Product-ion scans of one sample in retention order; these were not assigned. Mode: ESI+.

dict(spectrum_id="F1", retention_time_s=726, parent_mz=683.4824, mass_to_charge=[495.2628,615.4959,616.4963], i=[5,100,44])

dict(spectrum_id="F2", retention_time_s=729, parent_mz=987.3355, mass_to_charge=[309.2808,987.3349], i=[17,100])

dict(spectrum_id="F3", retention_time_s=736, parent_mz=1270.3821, mass_to_charge=[307.2629,309.2788,972.6627,1186.8408,1187.3231,1187.8185,1266.8813,1267.3964,1267.8920,1270.3818], i=[5,8,4,4,4,4,10,8,11,100])

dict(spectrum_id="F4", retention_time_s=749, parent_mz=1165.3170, mass_to_charge=[227.1977,309.2775,310.2840,1161.7809,1163.3053,1165.3175], i=[4,9,3,3,2,100])

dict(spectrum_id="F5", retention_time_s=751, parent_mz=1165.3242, mass_to_charge=[227.1990,309.2771,310.2798,1095.3740,1110.4003,1110.7445,1161.1071,1161.4281,1161.7767,1162.7799,1163.3230,1165.3168], i=[2,8,3,1,2,1,2,1,2,2,1,100])

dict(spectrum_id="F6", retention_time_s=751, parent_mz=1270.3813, mass_to_charge=[307.2641,309.2797,1186.8326,1187.3240,1187.3774,1188.3253,1266.8809,1267.3949,1267.8875,1268.3920,1270.3801], i=[6,12,3,5,3,3,7,7,5,6,100])

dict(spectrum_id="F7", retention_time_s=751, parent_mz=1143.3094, mass_to_charge=[309.2780,1095.3971,1095.7239,1139.0848,1139.4171,1139.7598,1140.0929,1140.2999,1140.4182,1140.7694,1141.1039,1141.4253,1141.7716,1143.3035], i=[13,5,5,4,18,32,25,10,26,30,24,14,7,100])

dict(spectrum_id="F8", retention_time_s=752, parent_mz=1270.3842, mass_to_charge=[295.8935,309.2776,972.6631,1165.3240,1165.8104,1186.8372,1187.3444,1187.8324,1266.8783,1267.3878,1267.8840,1268.1677,1268.4016,1270.3796], i=[3,6,3,2,3,4,3,7,3,7,4,3,3,100])

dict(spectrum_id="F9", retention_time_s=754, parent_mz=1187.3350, mass_to_charge=[227.2026,309.2783,310.2818,1139.7639,1141.0972,1183.1133,1183.4539,1183.7837,1184.1204,1184.4513,1184.7771,1185.1272,1185.4609,1187.3290], i=[3,7,4,2,2,3,6,7,6,6,7,7,2,100])

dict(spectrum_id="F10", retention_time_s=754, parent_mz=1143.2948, mass_to_charge=[309.2785,1139.0912,1139.4238,1139.7505,1140.0885,1140.3169,1140.4258,1140.7640,1141.0923,1141.4344,1141.7714,1143.3030], i=[14,8,19,28,21,4,19,17,14,10,7,100])

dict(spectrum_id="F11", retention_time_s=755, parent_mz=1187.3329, mass_to_charge=[265.2487,309.2777,1139.4266,1139.7588,1183.1167,1183.4526,1183.7777,1184.1228,1184.4552,1184.7908,1185.1217,1185.4548,1185.7953,1187.3318], i=[2,12,2,2,3,5,5,6,5,8,8,6,4,100])

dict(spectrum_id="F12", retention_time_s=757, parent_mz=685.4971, mass_to_charge=[90.9765,617.5107,618.5123,619.5192], i=[6,100,39,11])

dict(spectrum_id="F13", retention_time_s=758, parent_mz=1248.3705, mass_to_charge=[295.8936,307.2617,309.2772,1164.8134,1165.3075,1165.8212,1244.8783,1245.3729,1245.8737,1246.3718,1246.8662,1248.3661], i=[2,3,8,3,2,4,7,10,9,6,3,100])

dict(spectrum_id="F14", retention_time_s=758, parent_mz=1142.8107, mass_to_charge=[227.2023,309.2804,1095.3894,1139.0811,1139.3311,1139.4146,1139.7565,1140.0791,1140.3071,1140.4250,1140.7621,1141.1062,1141.2780,1142.8020], i=[5,7,5,12,4,21,25,16,6,24,24,16,4,100])

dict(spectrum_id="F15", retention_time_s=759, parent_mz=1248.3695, mass_to_charge=[307.2622,309.2770,1164.8278,1165.3098,1165.8273,1166.3402,1244.3712,1244.8623,1245.3735,1245.4728,1245.8774,1246.3719,1248.3650], i=[3,9,4,6,2,2,2,7,10,2,6,4,100])

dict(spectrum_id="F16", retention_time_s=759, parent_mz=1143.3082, mass_to_charge=[309.2809,1125.7433,1139.0896,1139.4203,1139.7527,1140.0862,1140.2980,1140.4260,1140.7771,1141.0945,1141.3354,1141.4418,1141.7736,1143.3049], i=[11,3,9,17,34,20,6,20,15,21,3,11,9,100])

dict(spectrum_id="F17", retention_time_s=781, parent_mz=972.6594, mass_to_charge=[309.2798,970.9882,972.6580], i=[6,3,100])

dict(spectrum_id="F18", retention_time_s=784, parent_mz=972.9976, mass_to_charge=[295.8981,309.2787,972.9926], i=[5,11,100])

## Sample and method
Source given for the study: food metagenome
MS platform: maXis
Material: food and beverage
Method: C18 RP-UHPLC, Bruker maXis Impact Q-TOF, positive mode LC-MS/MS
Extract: ethanol
Data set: Global Foodomics dataset 3500
Tags: food
